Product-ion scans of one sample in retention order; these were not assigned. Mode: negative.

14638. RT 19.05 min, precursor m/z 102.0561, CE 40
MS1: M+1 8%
strong (>30%): 102.0561 54.9957 83.8908

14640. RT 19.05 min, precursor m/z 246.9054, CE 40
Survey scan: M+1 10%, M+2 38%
strong (>30%): 246.9056
weak (<5%): 118.8279 121.5577 50.6768 108.3043 56.2284 53.6029

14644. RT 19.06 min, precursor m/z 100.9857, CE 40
strong (>30%): 56.9955 67.1290 57.3888 66.1115

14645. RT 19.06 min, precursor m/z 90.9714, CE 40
strong (>30%): 74.9908
medium (5-30%): 59.9672
weak (<5%): 90.9714

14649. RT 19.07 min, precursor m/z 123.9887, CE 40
strong (>30%): 66.9965 64.5190

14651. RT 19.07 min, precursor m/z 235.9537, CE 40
strong (>30%): 61.9883 221.1505
medium (5-30%): 206.1269 225.8781 194.1019

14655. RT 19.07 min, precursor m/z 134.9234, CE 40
strong (>30%): 90.9338 102.9771 93.0351 65.0271

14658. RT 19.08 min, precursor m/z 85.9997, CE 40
strong (>30%): 85.9996
medium (5-30%): 76.2881 72.1023

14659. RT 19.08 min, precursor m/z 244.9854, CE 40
strong (>30%): 180.9898 138.9107 156.9209 229.8800
medium (5-30%): 188.9395 174.1433 56.9959 132.8246

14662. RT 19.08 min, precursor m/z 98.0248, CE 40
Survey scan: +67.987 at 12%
strong (>30%): 98.0250
medium (5-30%): 83.1982 95.9434 79.5500

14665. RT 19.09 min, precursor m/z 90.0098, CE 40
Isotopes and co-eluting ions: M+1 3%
strong (>30%): 90.0098

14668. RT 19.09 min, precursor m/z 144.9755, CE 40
strong (>30%): 94.8305 109.6298 95.6014 76.6041 51.1156 56.5408

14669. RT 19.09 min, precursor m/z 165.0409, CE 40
strong (>30%): 149.0095
medium (5-30%): 121.0294 165.0410 74.9907 91.0221
weak (<5%): 150.0317 136.0523 147.8930 157.0727 57.0176

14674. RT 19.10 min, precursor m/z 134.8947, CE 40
strong (>30%): 134.8946
medium (5-30%): 90.9336 123.8714 98.9206 75.0040

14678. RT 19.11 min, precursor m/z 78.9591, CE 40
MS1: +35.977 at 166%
strong (>30%): 78.9591
weak (<5%): 72.3274 51.9515 56.8975

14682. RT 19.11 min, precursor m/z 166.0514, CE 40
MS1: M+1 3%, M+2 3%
strong (>30%): 166.0542 79.9574
weak (<5%): 150.0091 80.9651 136.0531 68.9954 121.0292 111.0031 117.0998

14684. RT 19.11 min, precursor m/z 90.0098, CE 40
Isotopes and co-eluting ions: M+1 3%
strong (>30%): 74.9908
medium (5-30%): 59.9672

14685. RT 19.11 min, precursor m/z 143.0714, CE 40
strong (>30%): 90.7948 71.2698 54.4357

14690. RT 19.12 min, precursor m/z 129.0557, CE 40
strong (>30%): 100.4056 124.8295 65.4073 96.8365 57.2149 87.5738 81.7364

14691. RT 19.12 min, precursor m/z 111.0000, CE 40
strong (>30%): 111.0000 65.9984
medium (5-30%): 84.1617 57.2152 88.4137

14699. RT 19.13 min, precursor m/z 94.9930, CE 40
strong (>30%): 76.9701
medium (5-30%): 94.9930
weak (<5%): 78.9590 58.9717

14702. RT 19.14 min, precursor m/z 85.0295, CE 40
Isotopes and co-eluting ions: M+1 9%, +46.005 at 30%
strong (>30%): 85.0295
medium (5-30%): 54.6015

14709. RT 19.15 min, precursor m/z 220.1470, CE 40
strong (>30%): 220.1476
medium (5-30%): 205.1236 148.0529
weak (<5%): 205.1458 55.0364 55.0443 55.0470 55.0388

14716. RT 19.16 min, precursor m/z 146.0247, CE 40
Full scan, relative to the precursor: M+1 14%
strong (>30%): 146.0248
medium (5-30%): 118.5579 80.1945 55.7971 51.9113

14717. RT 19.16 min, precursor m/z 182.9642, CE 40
strong (>30%): 90.9236 153.0075 123.0089 112.9860
medium (5-30%): 139.1135 68.9959 137.0132

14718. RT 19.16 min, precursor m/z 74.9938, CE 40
strong (>30%): 59.9672 74.9903
weak (<5%): 73.0292 72.9928 64.4427

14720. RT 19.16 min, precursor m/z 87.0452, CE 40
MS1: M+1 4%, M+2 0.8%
strong (>30%): 78.9591 87.0452

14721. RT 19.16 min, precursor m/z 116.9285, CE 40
strong (>30%): 100.9259
weak (<5%): 83.4960 73.6023 60.5979

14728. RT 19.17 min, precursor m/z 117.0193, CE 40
strong (>30%): 99.9258

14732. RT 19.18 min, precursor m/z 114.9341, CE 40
strong (>30%): 114.9340 97.9315
medium (5-30%): 71.0502
weak (<5%): 94.0731

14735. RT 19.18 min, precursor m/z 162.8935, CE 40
strong (>30%): 162.8937 116.9209
medium (5-30%): 133.0659 56.9956 122.9677 147.0816
weak (<5%): 145.8905 135.0451

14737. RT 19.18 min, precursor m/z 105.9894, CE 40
strong (>30%): 59.9964 78.9589 50.7958

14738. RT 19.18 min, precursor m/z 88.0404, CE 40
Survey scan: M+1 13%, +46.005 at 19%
strong (>30%): 88.0402 67.0306 63.2530

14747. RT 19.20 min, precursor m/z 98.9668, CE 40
strong (>30%): 57.0344 60.9303 56.1430 60.3961

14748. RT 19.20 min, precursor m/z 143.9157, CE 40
strong (>30%): 99.9257 80.4168 115.6256 89.5700 58.5889 72.9572 74.5657

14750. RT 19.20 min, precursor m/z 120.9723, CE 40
strong (>30%): 93.0345 94.9930

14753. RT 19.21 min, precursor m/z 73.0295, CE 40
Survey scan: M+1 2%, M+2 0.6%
strong (>30%): 73.0295
weak (<5%): 70.2353

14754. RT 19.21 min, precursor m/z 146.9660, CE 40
strong (>30%): 61.9882
medium (5-30%): 60.5974 64.2701 55.9790 129.3296

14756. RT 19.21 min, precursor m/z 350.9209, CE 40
strong (>30%): 116.9286 174.9567 156.9461
medium (5-30%): 78.9590 304.2562 332.8505
weak (<5%): 227.8890 315.0274 249.2871

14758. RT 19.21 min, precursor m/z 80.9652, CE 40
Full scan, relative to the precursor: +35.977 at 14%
strong (>30%): 80.9652
medium (5-30%): 78.9590
weak (<5%): 75.0175

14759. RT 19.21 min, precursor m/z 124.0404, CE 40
strong (>30%): 124.0395 71.6459 113.4925

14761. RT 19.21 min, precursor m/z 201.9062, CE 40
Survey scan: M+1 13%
strong (>30%): 116.9285
medium (5-30%): 99.9259
weak (<5%): 61.9885 114.5532 70.1997 51.4969 110.6058 92.6510 53.8592

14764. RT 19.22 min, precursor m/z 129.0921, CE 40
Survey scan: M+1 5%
strong (>30%): 129.0921
medium (5-30%): 79.8372 77.6448 55.3594 84.0421 120.9643

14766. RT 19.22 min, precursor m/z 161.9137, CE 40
strong (>30%): 115.9207
medium (5-30%): 161.9138
weak (<5%): 61.9883 99.9258

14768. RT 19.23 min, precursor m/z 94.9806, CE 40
strong (>30%): 77.9696
weak (<5%): 55.3639

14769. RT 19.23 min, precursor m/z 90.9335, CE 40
strong (>30%): 74.9908
medium (5-30%): 90.9336 59.9672

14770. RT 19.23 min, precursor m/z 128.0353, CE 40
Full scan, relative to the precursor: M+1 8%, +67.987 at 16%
strong (>30%): 128.0357 83.1331 102.5682 66.2180 83.7287 60.6752 50.6007 81.0840 87.7435 102.6683 105.5051 106.3932

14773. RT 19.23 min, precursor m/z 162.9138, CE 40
strong (>30%): 133.0659 116.9209 56.9957
medium (5-30%): 147.0814 122.9674 145.8904

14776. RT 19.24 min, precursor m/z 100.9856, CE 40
strong (>30%): 95.1349 58.2380 71.4170

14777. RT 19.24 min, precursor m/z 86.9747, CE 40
strong (>30%): 78.9591
weak (<5%): 59.7602

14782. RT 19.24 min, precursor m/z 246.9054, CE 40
strong (>30%): 246.9058
medium (5-30%): 74.9937
weak (<5%): 158.9053 124.8978

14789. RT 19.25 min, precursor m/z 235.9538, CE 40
strong (>30%): 61.9883 221.1508
medium (5-30%): 206.1270 178.0966
weak (<5%): 188.8484 110.0760 109.9107 120.0115 58.0731

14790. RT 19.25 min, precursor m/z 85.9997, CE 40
strong (>30%): 85.9997
medium (5-30%): 52.0702

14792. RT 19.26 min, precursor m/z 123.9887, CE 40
strong (>30%): 124.0402

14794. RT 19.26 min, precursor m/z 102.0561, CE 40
strong (>30%): 61.9883 102.0567 91.0332

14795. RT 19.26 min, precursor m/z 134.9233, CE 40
strong (>30%): 93.0346 107.0505 99.9192 94.8746 83.9156 50.0774

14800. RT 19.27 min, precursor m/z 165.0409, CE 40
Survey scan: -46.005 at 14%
strong (>30%): 149.0096
medium (5-30%): 165.0411 121.0296 74.9909
weak (<5%): 93.0013 91.0218 147.8925 84.0927 61.8952

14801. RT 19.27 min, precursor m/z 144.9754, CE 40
strong (>30%): 92.9444 101.0621 87.8980 140.0275

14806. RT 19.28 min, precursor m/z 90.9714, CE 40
strong (>30%): 74.9908
medium (5-30%): 59.9672

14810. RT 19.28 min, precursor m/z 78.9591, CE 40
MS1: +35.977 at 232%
strong (>30%): 78.9590
medium (5-30%): 78.9188

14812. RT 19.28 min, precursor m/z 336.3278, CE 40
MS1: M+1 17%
strong (>30%): 336.3275
medium (5-30%): 116.9290 318.8875 274.8833 304.2549 78.9589 141.9185 154.0330 61.0169

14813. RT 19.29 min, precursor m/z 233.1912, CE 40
strong (>30%): 233.1915
medium (5-30%): 78.9590
weak (<5%): 214.9283 203.1446 59.0793 59.0089

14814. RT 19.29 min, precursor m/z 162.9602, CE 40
strong (>30%): 133.0660 116.9209 147.0816
medium (5-30%): 56.9955 122.9675 145.8909

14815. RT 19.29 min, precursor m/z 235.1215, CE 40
strong (>30%): 220.1471
medium (5-30%): 235.1209 61.9882 216.9249 177.0923 205.1237 78.9589
weak (<5%): 216.9116 178.0997 190.8487 156.9360 218.0962 156.8948 194.9997 148.0528 121.0403 207.1396 220.1678

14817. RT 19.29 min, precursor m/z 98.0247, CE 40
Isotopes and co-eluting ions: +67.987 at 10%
strong (>30%): 98.0248
medium (5-30%): 72.3800

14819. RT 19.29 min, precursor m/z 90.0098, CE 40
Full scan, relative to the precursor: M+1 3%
strong (>30%): 90.0098
weak (<5%): 70.9553

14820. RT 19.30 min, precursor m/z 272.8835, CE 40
strong (>30%): 116.9286 272.8837
weak (<5%): 254.8732 236.8621 99.9258 61.9883

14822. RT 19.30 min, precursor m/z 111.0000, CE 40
strong (>30%): 111.0000 65.9985
medium (5-30%): 108.8249 102.6491 66.1690 56.7620 74.1637

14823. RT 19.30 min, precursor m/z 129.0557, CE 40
strong (>30%): 67.0503 75.3748

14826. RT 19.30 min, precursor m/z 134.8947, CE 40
strong (>30%): 134.8949
medium (5-30%): 107.0508 99.9257 99.9665 105.0825 61.9074

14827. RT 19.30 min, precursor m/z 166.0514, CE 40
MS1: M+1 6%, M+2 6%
strong (>30%): 166.0542 79.9574
weak (<5%): 80.9653 136.0532 150.0091 68.9957 121.0297 149.0479 122.0325

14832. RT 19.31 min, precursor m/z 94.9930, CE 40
strong (>30%): 76.9701
medium (5-30%): 94.9930
weak (<5%): 78.9590

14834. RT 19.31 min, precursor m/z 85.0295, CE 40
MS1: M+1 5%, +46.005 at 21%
strong (>30%): 85.0295
medium (5-30%): 82.9429

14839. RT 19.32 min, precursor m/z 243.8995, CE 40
strong (>30%): 61.9882
medium (5-30%): 243.8999 197.9065
weak (<5%): 93.0349 51.9269

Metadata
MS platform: Thermo Q Exactive HF-X Orbitrap
Preparation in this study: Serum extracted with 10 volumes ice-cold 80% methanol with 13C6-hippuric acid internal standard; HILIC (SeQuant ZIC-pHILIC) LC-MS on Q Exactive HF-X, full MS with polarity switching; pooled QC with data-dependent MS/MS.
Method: negative ion data-dependent MS/MS
Run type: pooled QC
Run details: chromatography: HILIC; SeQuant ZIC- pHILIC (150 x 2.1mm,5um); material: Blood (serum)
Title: Aromatic Microbial Metabolite Hippuric Acid Potentiates Pro-Inflammatory Responses in Macrophages through TLR-MyD88 Signaling and Lipid Remodeling - Non-targeted metabolomics of C57BL/6 mice infected with Escherichia coli
